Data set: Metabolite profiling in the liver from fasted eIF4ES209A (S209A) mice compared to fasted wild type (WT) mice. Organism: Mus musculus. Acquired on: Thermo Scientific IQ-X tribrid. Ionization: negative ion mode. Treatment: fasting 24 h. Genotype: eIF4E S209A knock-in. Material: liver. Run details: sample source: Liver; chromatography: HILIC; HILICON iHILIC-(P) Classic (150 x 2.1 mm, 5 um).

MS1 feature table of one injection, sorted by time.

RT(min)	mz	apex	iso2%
6.84	274.039	1.5e4	-
6.84	115.051	1.5e4	-
6.84	193.072	1.3e4	-
6.84	696.144	1.1e4	-
6.84	286.166	1.1e4	-
6.84	202.083	1.0e4	-
6.84	338.103	1.0e4	-
6.87	146.046	6.8e4	-
6.87	254.015	5.6e4	-
6.87	226.996	5.4e4	38
6.87	173.009	4.3e4	-
6.87	341.073	3.2e4	-
6.87	145.014	3.0e4	-
6.87	233.103	2.8e4	-
6.87	209.030	2.5e4	-
6.87	184.061	2.4e4	-
6.87	125.061	2.1e4	-
6.87	259.105	1.8e4	-
6.87	236.005	1.7e4	-
6.87	159.542	1.6e4	-
6.87	189.040	1.6e4	-
6.87	193.035	1.2e4	-
6.87	206.031	1.1e4	-
6.87	170.997	1.1e4	-
6.90	125.900	1.1e5	-
6.90	111.009	9.4e4	-
6.90	99.009	7.4e4	-
6.90	189.004	5.7e4	-
6.90	367.052	4.7e4	-
6.90	167.071	4.1e4	-
6.90	127.897	3.3e4	-
6.90	123.082	2.8e4	-
6.90	142.999	2.5e4	-
6.90	216.015	1.9e4	-
6.90	225.796	1.5e4	-
6.90	215.033	1.0e4	-
6.92	113.024	1.4e5	-
6.92	175.032	9.3e4	-
6.92	216.088	8.3e4	-
6.92	114.936	7.6e4	-
6.92	175.034	7.2e4	-
6.92	112.988	6.4e4	-
6.92	295.097	6.3e4	-
6.92	79.957	5.2e4	-
6.92	272.045	4.2e4	-
6.92	116.935	3.4e4	-
6.92	175.036	2.9e4	-
6.92	161.009	2.9e4	-
6.92	223.798	2.8e4	-
6.92	365.036	2.4e4	-
6.92	190.036	2.0e4	-
6.92	221.801	1.9e4	-
6.92	379.069	1.8e4	-
6.92	175.039	1.4e4	-
6.92	126.040	1.3e4	-
6.92	147.045	1.2e4	-
6.92	321.049	1.2e4	-
6.92	203.869	9.9e3	-
6.95	351.057	4.9e4	-
6.95	360.087	1.7e4	-
6.95	267.072	1.3e4	-
6.97	335.095	5.0e4	-
6.97	359.043	2.8e4	-
6.97	286.978	1.3e4	-
7.00	549.061	3.7e4	-
7.00	585.125	1.5e4	-
7.00	771.062	1.4e4	-
7.00	674.076	1.4e4	-
7.00	299.032	1.1e4	-
7.02	327.087	8.9e4	-
7.02	799.091	2.3e4	-
7.02	924.104	1.1e4	-
7.05	316.035	7.6e4	-
7.05	81.953	6.4e4	-
7.05	936.603	6.0e4	50
7.05	374.037	5.4e4	-
7.05	811.588	4.3e4	-
7.05	83.231	3.7e4	-
7.05	116.007	2.7e4	-
7.05	947.124	2.4e4	-
7.05	132.929	2.2e4	-
7.05	111.947	2.1e4	-
7.05	407.080	2.0e4	-
7.05	298.024	2.0e4	-
7.05	80.957	1.6e4	-
7.05	822.110	1.6e4	-
7.05	124.762	1.4e4	-
7.05	231.099	1.2e4	-
7.05	124.765	1.1e4	-
7.05	81.962	1.1e4	-
7.05	493.027	1.1e4	-
7.05	97.344	9.8e3	-
7.07	877.094	8.6e4	14
7.07	106.981	8.3e4	-
7.07	697.095	7.3e4	-
7.07	437.026	6.0e4	-
7.07	97.122	3.3e4	-
7.07	503.045	3.2e4	-
7.07	937.104	3.2e4	-
7.07	105.936	3.1e4	-
7.07	910.610	3.0e4	-
7.07	124.373	2.9e4	-
7.07	123.643	2.8e4	-
7.07	83.233	2.4e4	-
7.07	97.124	2.1e4	-
7.07	282.065	1.9e4	-
7.07	913.193	1.9e4	-
7.07	274.950	1.8e4	-
7.07	848.102	1.4e4	-
7.07	999.612	1.3e4	-
7.10	143.556	1.5e5	-
7.10	130.931	4.6e4	-
7.10	788.179	3.9e4	18
7.10	144.058	2.7e4	-
7.10	812.089	1.7e4	-
7.10	146.926	1.5e4	-
7.12	123.999	5.7e4	-
7.12	874.596	5.5e4	20
7.12	124.019	3.8e4	-
7.12	628.060	3.2e4	-
7.12	128.008	1.6e4	-
7.12	254.034	1.4e4	-
7.12	253.014	1.4e4	-
7.12	973.118	1.4e4	-
7.12	663.164	1.3e4	-
7.12	378.098	1.1e4	-
7.14	125.004	1.4e5	-
7.14	159.066	4.9e4	-
7.14	214.833	4.8e4	-
7.14	125.013	3.8e4	-
7.14	250.019	3.3e4	-
7.14	554.169	2.4e4	-
7.14	343.082	2.2e4	-
7.14	216.830	2.0e4	-
7.14	499.094	1.5e4	-
7.14	443.126	1.2e4	-
7.14	127.000	1.2e4	-
7.14	896.077	9.8e3	-
7.17	253.057	6.3e4	-
7.17	212.835	3.7e4	-
7.17	304.071	2.7e4	-
7.17	304.140	2.5e4	-
7.17	521.033	1.8e4	-
7.17	194.869	1.4e4	-
7.17	196.867	1.3e4	-
7.17	107.934	1.2e4	-
7.17	205.832	1.1e4	-
7.19	271.004	7.5e4	-
7.19	132.868	4.8e4	-
7.19	318.077	4.4e4	-
7.19	134.865	3.3e4	-
7.19	223.798	2.6e4	-
7.19	786.119	1.7e4	-
7.22	661.104	4.4e4	21
7.22	598.196	2.5e4	-
7.22	911.133	1.2e4	-
7.24	411.075	1.2e5	7
7.24	193.035	5.0e4	-
7.24	348.166	4.1e4	-
7.24	241.012	3.0e4	-
7.24	196.029	2.7e4	-
7.24	473.181	2.1e4	-
7.24	164.000	1.9e4	-
7.24	342.133	1.4e4	-
7.24	239.115	1.1e4	-
7.27	205.072	9.4e4	-
7.27	320.066	4.3e4	-
7.27	233.030	2.9e4	-
7.27	246.081	2.6e4	-
7.27	217.083	2.5e4	-
7.27	304.177	2.5e4	-
7.27	346.126	1.9e4	-
7.27	294.976	1.3e4	-
7.27	274.177	1.3e4	-
7.27	219.088	1.2e4	-
7.29	195.059	1.6e5	109
7.29	179.056	1.4e5	-
7.29	130.051	1.3e5	-
7.29	119.976	8.6e4	-
7.29	243.028	8.4e4	-
7.29	99.009	7.7e4	-
7.29	398.099	6.4e4	-
7.29	285.022	3.4e4	-
7.29	248.096	2.7e4	-
7.29	195.067	2.5e4	-
7.29	391.109	2.4e4	-
7.29	222.062	1.4e4	-
7.29	573.128	1.3e4	-
7.29	808.118	1.1e4	-
7.29	142.007	9.9e3	-
7.32	143.035	1.2e5	-
7.32	383.101	5.8e4	-
7.32	119.035	4.4e4	-
7.32	252.055	3.6e4	-
7.32	403.556	1.7e4	-
7.32	382.104	1.6e4	-
7.32	96.977	1.2e4	-
7.32	149.046	1.2e4	-
7.32	180.067	1.2e4	-
7.32	250.039	1.1e4	-
7.32	233.103	9.8e3	-
7.34	71.014	1.3e5	-
7.34	85.030	1.2e5	-
7.34	75.009	9.7e4	-
7.34	80.965	9.5e4	-
7.34	432.129	7.1e4	-
7.34	76.970	6.2e4	-
7.34	215.033	6.1e4	-
7.34	231.099	5.7e4	-
7.34	129.056	4.6e4	-
7.34	177.041	3.3e4	-
7.34	133.014	2.8e4	-
7.34	103.999	2.8e4	-
7.34	294.023	2.8e4	-
7.34	127.077	2.5e4	-
7.34	171.066	2.5e4	-
7.34	242.052	2.1e4	-
7.34	217.030	2.1e4	-
7.34	168.043	1.8e4	-
7.34	95.980	1.8e4	-
7.34	707.200	1.5e4	-
7.37	99.009	9.7e4	-
7.37	187.073	7.3e4	-
7.37	686.258	4.9e4	-
7.37	163.025	4.5e4	-
7.37	582.185	3.9e4	-
7.37	126.015	3.6e4	-
7.37	126.017	3.0e4	-
7.37	183.016	2.9e4	-
7.37	113.061	2.5e4	-
7.37	185.057	2.3e4	-
7.37	166.023	2.1e4	-
7.37	310.126	2.1e4	-
7.37	190.990	2.0e4	-
7.37	204.034	1.9e4	-
7.37	811.273	1.9e4	-
7.37	328.117	1.8e4	-
7.37	536.204	1.6e4	-
7.37	141.013	1.5e4	-
7.39	267.072	1.2e5	-
7.39	714.273	5.0e4	-
7.39	339.023	2.4e4	-
7.39	610.199	2.0e4	-
7.39	359.151	1.7e4	-
7.39	345.143	1.6e4	-
7.39	839.287	1.6e4	-
7.42	381.111	1.4e5	-
7.42	485.184	1.4e5	-
7.42	78.959	1.1e5	-
7.42	428.110	5.2e4	-
7.42	411.165	5.0e4	-
7.42	426.111	3.9e4	-
7.42	742.287	3.4e4	-
7.42	112.052	3.1e4	-
7.42	122.546	2.8e4	-
7.42	616.254	2.6e4	-
7.42	137.036	2.5e4	-
7.42	383.151	2.5e4	-
7.42	93.046	1.8e4	-
7.42	442.125	1.3e4	-
7.42	167.012	1.0e4	-
7.44	299.102	1.0e5	-
7.44	116.035	8.9e4	-
7.44	232.083	8.2e4	-
7.44	226.049	5.8e4	-
7.44	125.001	3.9e4	-
7.44	152.996	2.5e4	-
7.44	316.117	2.2e4	-
7.44	171.015	1.6e4	-
7.44	192.988	1.4e4	-
7.44	155.059	1.3e4	-
7.47	337.078	1.1e5	-
7.47	236.078	5.9e4	-
7.47	181.029	4.5e4	-
7.47	365.052	4.2e4	-
7.47	772.252	2.0e4	-
7.47	356.059	1.2e4	-
7.47	305.100	1.1e4	-
7.49	249.055	1.3e5	6
7.49	543.164	1.2e5	-
7.49	515.149	7.4e4	-
7.49	259.057	4.4e4	-
7.49	367.047	1.5e4	-
7.52	302.055	7.7e4	-
7.52	411.075	4.8e4	-
7.52	151.018	2.7e4	-
7.52	158.046	2.6e4	-
7.52	100.532	2.0e4	-
7.52	184.062	2.0e4	-
7.52	73.791	1.8e4	-
7.52	266.089	1.7e4	-
7.52	122.976	1.6e4	-
7.52	227.993	1.3e4	-
7.52	497.148	1.2e4	-
7.52	73.792	1.1e4	-
7.52	171.078	1.1e4	-
7.52	135.971	1.1e4	-
7.54	920.191	1.5e5	-
7.54	80.965	1.2e5	-
7.54	860.195	1.2e5	-
7.54	244.083	1.1e5	-
7.54	71.515	7.5e4	-
7.54	209.030	6.5e4	-
7.54	71.516	6.2e4	-
7.54	308.042	4.8e4	-
7.54	91.030	4.6e4	-
7.54	951.185	4.4e4	-
7.54	308.031	4.4e4	-
7.54	83.014	4.1e4	-
7.54	295.061	3.9e4	-
7.54	91.040	3.1e4	-
7.54	603.159	2.5e4	-
7.54	376.102	2.5e4	-
7.54	248.973	2.3e4	-
7.54	189.041	2.3e4	-
7.54	231.088	1.8e4	-
7.54	130.931	1.7e4	-
7.54	157.123	1.7e4	-
7.54	758.139	1.6e4	-
7.54	265.025	1.5e4	-
7.54	284.787	1.4e4	-
7.54	85.004	1.3e4	-
7.54	287.342	1.3e4	-
7.54	88.004	1.2e4	-
7.54	132.929	9.8e3	-
7.57	111.009	1.1e5	-
7.57	143.071	6.2e4	-
7.57	273.109	5.1e4	-
7.57	70.347	3.8e4	-
7.57	368.038	3.2e4	-
7.57	70.348	2.5e4	-
7.57	156.067	2.5e4	-
7.57	78.480	2.3e4	-
7.57	136.007	1.3e4	-
7.57	167.017	1.2e4	-
7.57	291.004	1.1e4	-
7.59	471.071	1.6e5	-
7.59	611.161	1.3e5	-
7.59	980.186	9.8e4	-
7.59	538.083	9.1e4	-
7.59	82.030	3.3e4	-
7.59	84.009	2.9e4	-
7.59	542.114	2.3e4	-
7.59	818.134	2.0e4	-
7.59	982.189	1.8e4	-
7.59	212.093	1.8e4	-
7.59	233.103	1.2e4	-
7.59	152.010	1.1e4	-
7.62	151.013	1.5e5	-
7.62	86.514	1.1e5	-
7.62	117.019	8.9e4	-
7.62	86.515	8.6e4	-
7.62	77.013	8.6e4	-
7.62	303.033	7.5e4	-
7.62	77.015	5.9e4	-
7.62	302.100	5.6e4	-
7.62	356.081	3.6e4	-
7.62	245.078	3.4e4	-
7.62	211.001	3.0e4	-
7.62	715.101	2.8e4	-
7.62	514.107	2.4e4	-
7.62	275.089	1.8e4	-
7.62	164.072	1.7e4	-
7.62	77.125	1.7e4	-
7.62	173.279	1.7e4	-
7.62	347.761	1.6e4	-
7.62	293.099	1.5e4	-
7.62	86.765	1.5e4	-
7.62	173.283	1.4e4	-
7.62	77.126	1.4e4	-
7.62	344.362	1.3e4	-
7.62	444.034	1.2e4	-
7.62	86.766	1.1e4	-
7.62	413.082	1.1e4	-
7.64	671.157	1.7e5	-
7.64	146.059	1.2e5	-
7.64	125.036	1.1e5	11
7.64	73.029	6.1e4	-
7.64	189.077	6.0e4	-
7.64	101.072	5.8e4	-
7.64	84.045	4.9e4	-
7.64	91.030	4.9e4	-
7.64	218.067	4.3e4	-
7.64	606.193	2.3e4	-
7.64	492.125	2.1e4	-
7.64	241.012	1.8e4	-
7.64	117.056	1.5e4	-
7.64	92.022	1.4e4	-
7.64	130.042	1.3e4	-
7.64	123.045	1.2e4	-
7.64	128.048	1.1e4	-
7.64	167.035	1.0e4	-
7.66	431.091	9.7e4	-
7.66	113.036	7.5e4	-
7.66	76.520	7.1e4	-
7.66	72.571	6.3e4	-
7.66	187.109	5.2e4	-
7.66	167.044	4.8e4	-
7.66	72.572	4.3e4	-
7.66	74.991	4.1e4	-
